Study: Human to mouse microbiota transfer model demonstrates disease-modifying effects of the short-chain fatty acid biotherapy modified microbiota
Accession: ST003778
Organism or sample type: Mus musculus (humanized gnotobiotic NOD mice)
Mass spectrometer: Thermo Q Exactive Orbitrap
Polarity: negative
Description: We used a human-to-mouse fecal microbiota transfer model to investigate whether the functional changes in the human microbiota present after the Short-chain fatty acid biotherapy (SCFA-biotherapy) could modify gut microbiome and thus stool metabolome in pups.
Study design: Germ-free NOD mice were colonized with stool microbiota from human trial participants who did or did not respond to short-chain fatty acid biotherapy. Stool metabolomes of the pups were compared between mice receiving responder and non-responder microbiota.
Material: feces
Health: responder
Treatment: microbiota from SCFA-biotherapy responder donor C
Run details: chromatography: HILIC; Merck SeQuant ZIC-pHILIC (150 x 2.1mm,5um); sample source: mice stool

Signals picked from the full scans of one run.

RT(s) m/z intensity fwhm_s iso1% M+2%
584 262.0578 5.7e5 19 - -
584 170.0458 4.5e5 31 - -
584 204.0324 3.8e5 52 - -
584 268.0467 3.6e5 13 - -
584 116.0352 2.3e5 37 - -
585 797.1562 1.1e6 46 - -
585 176.9861 9.4e5 11 - -
585 317.1029 6.8e5 19 - -
585 220.0365 4.3e5 16 - -
585 197.1182 2.9e5 82 - -
586 568.1378 9.0e5 34 - -
586 254.1025 6.9e5 18 - -
586 375.1193 5.4e5 16 39 -
586 348.0930 2.8e5 31 - -
586 169.0981 2.6e5 51 - -
586 288.0551 2.5e5 27 - -
586 359.1454 2.3e5 25 - -
587 173.0647 7.9e5 38 - -
587 186.9704 6.4e5 34 - -
587 260.0772 3.3e5 90 - -
587 358.1979 2.6e5 15 - -
587 798.1596 4.9e5 17 - -
587 220.0640 4.6e5 25 - -
587 342.0789 3.9e5 20 - -
587 156.0301 2.7e5 27 - -
587 259.0557 2.6e5 9 - -
587 498.1349 2.5e5 11 - -
589 460.1203 5.9e5 11 - -
589 237.0984 5.8e5 46 - -
589 275.0773 5.7e5 65 - -
589 291.1089 3.7e5 56 - -
589 651.3094 2.6e5 13 - -
590 258.0513 2.0e6 16 - -
590 200.0563 1.9e6 55 11 -
590 143.0348 8.9e5 42 - -
590 193.0174 5.6e5 29 - -
590 112.0232 4.6e5 14 - -
590 336.1083 3.7e5 34 - -
590 493.0981 3.6e5 35 - -
590 251.1034 3.5e5 22 - -
590 523.2510 2.5e5 22 - -
590 217.0285 2.4e5 6 - -
590 229.0352 2.3e5 33 - -
591 362.1168 3.5e5 16 - -
591 412.1238 3.2e5 35 - -
591 228.0511 3.1e5 25 - -
591 230.1141 2.9e5 60 - -
592 306.0573 8.6e5 15 - -
592 216.0340 4.1e5 17 - -
592 271.0457 3.8e5 13 - -
592 210.9916 3.2e5 16 - -
592 563.1394 3.1e5 33 - -
592 237.0609 3.0e5 36 - -
592 569.1116 2.9e5 24 - -
592 181.0617 2.6e5 35 - -
592 156.0777 2.5e5 14 - -
592 395.0970 2.5e5 12 - -
593 244.0824 2.1e6 54 - -
593 165.0227 1.6e6 34 - -
593 220.0823 1.2e6 31 - -
593 327.0717 1.2e6 18 - -
593 349.1140 5.9e5 15 - -
593 282.0289 4.5e5 17 - -
593 215.1036 3.6e5 26 - -
593 163.0247 2.8e5 31 - -
593 238.1084 2.3e5 25 - -
594 259.1183 9.4e5 43 - -
594 265.0446 8.6e5 15 - -
594 181.0176 5.1e5 13 - -
594 292.1041 4.9e5 45 - -
594 147.0449 4.4e5 13 - -
594 249.0073 4.3e5 19 - -
594 324.0227 4.0e5 18 - -
594 327.0439 3.6e5 14 - -
594 301.0354 3.4e5 24 - -
594 246.0451 3.3e5 23 - -
594 182.0946 2.8e5 20 - -
595 279.0384 5.5e5 15 - -
595 284.0536 3.9e5 15 - -
596 174.0987 2.3e6 15 - -
596 361.1135 1.9e6 23 - -
596 263.0227 3.9e5 16 - -
596 149.0454 3.1e5 21 - -
596 338.0886 2.3e5 47 - -
596 225.0516 2.3e5 41 - -
596 281.0350 2.3e5 18 - -
597 248.0574 4.4e5 18 - -
597 268.0943 3.7e5 17 - -
597 114.0194 3.3e5 18 - -
597 356.1463 3.0e5 51 - -
597 451.0659 1.1e6 15 16 -
597 218.1029 6.9e5 62 - -
597 184.0727 6.8e5 22 - -
597 247.0280 3.1e5 18 - -
598 227.0672 7.5e5 46 - -
598 261.1344 6.0e5 19 - -
598 122.0659 5.0e5 11 - -
598 365.1963 3.4e5 38 - -
598 287.0229 2.9e5 6 - -
598 530.1279 2.4e5 10 - -
599 275.1025 5.1e5 16 - -
599 273.0808 4.2e5 39 - -
599 171.0411 3.4e5 24 - -
599 317.1356 3.0e5 16 - -
599 231.1349 2.6e5 11 - -
599 239.1034 2.4e5 28 - -
600 245.1393 1.6e6 15 15 -
600 206.9650 3.9e5 5 - -
600 279.1089 3.1e5 16 - -
600 171.0297 3.0e5 31 - -
600 207.0231 2.8e5 9 - -
600 327.0236 2.6e5 16 - -
600 205.0507 2.4e5 22 - -
600 148.0615 2.4e5 10 - -
600 453.1006 2.3e5 14 - -
601 201.1131 1.4e6 50 - -
601 265.1191 1.3e6 12 - -
601 206.9764 7.3e5 14 - -
601 174.0407 5.6e5 15 - -
601 412.0547 4.0e5 11 - -
601 143.0712 3.0e5 84 - -
602 228.9785 1.6e6 15 - -
602 323.0771 1.4e6 27 - -
602 268.9711 2.8e5 14 - -
602 334.0597 2.3e5 21 - -
603 659.3325 5.9e5 14 - -
603 270.0608 5.6e5 18 - -
603 333.1301 2.5e5 29 - -
604 204.9811 5.0e5 13 - -
604 331.1022 4.6e5 37 - -
604 357.0876 3.7e5 12 - -
604 379.1501 3.5e5 31 - -
604 350.1354 2.3e5 28 - -
605 236.0784 2.7e6 19 - -
605 206.9808 6.2e5 12 - -
605 234.0628 2.4e5 14 - -
606 188.0926 7.1e5 54 - -
606 343.1501 6.1e5 15 - -
606 207.0171 5.7e5 15 - -
606 339.1192 4.6e5 45 - -
606 347.1252 4.2e5 20 - -
606 268.9971 2.3e5 13 - -
607 285.1091 1.1e6 62 - -
607 158.0457 8.9e5 34 - -
607 209.9957 2.7e5 15 - -
607 201.0514 8.1e5 16 - -
607 225.0767 3.1e5 26 - -
607 122.0610 2.4e5 40 - -
607 357.1301 2.3e5 36 - -
608 193.0724 6.2e5 23 - -
608 141.0192 5.5e5 25 - -
608 206.9585 4.4e5 8 - -
609 243.0983 5.3e5 21 - -
609 305.1161 5.1e5 15 - -
610 267.0178 4.5e5 34 - -
611 157.0131 6.9e5 15 - -
611 257.1141 3.8e5 32 - -
611 159.0661 3.7e5 30 - -
611 112.0515 3.1e5 15 - -
611 237.0406 2.7e5 36 - -
612 273.0383 6.7e5 22 - -
612 223.0821 3.8e5 24 - -
612 384.5780 3.2e5 25 - -
613 539.1386 3.3e5 13 - -
613 388.1217 2.5e5 49 - -
614 292.0818 4.2e5 31 - -
615 235.0821 2.0e6 56 - -
615 385.0930 4.1e5 22 - -
615 273.1816 4.0e5 14 - -
615 299.1234 3.4e5 43 - -
615 260.0867 2.7e5 13 - -
615 332.0981 2.3e5 9 - -
616 228.0987 2.0e6 35 - -
616 220.0725 1.3e6 27 - -
616 172.0249 6.0e5 14 - -
616 290.1241 5.1e5 64 - -
616 196.0724 4.7e5 26 - -
616 769.1596 4.0e5 17 - -
616 154.0144 3.9e5 18 - -
616 303.1571 2.8e5 13 - -
617 249.0614 2.5e6 18 - -
617 151.0399 1.3e6 15 - -
617 110.0358 6.9e5 15 - -
617 282.1213 7.3e5 13 - -
617 153.0390 4.9e5 22 - -
617 346.1137 2.5e5 50 - -
618 384.0751 7.5e5 30 - -
618 263.0781 7.2e5 56 - -
618 570.1346 3.7e5 24 - -
618 421.1296 3.2e5 35 - -
618 155.0824 3.1e5 14 - -
618 210.0881 2.7e5 16 - -
618 195.0326 2.4e5 7 - -
619 363.1412 1.0e6 28 - -
619 176.0464 1.0e6 13 - -
619 307.0841 9.9e5 26 - -
619 307.1297 8.8e5 17 - -
619 404.1661 3.1e5 23 - -
619 319.1029 2.4e5 32 - -
620 259.0821 2.6e6 30 - -
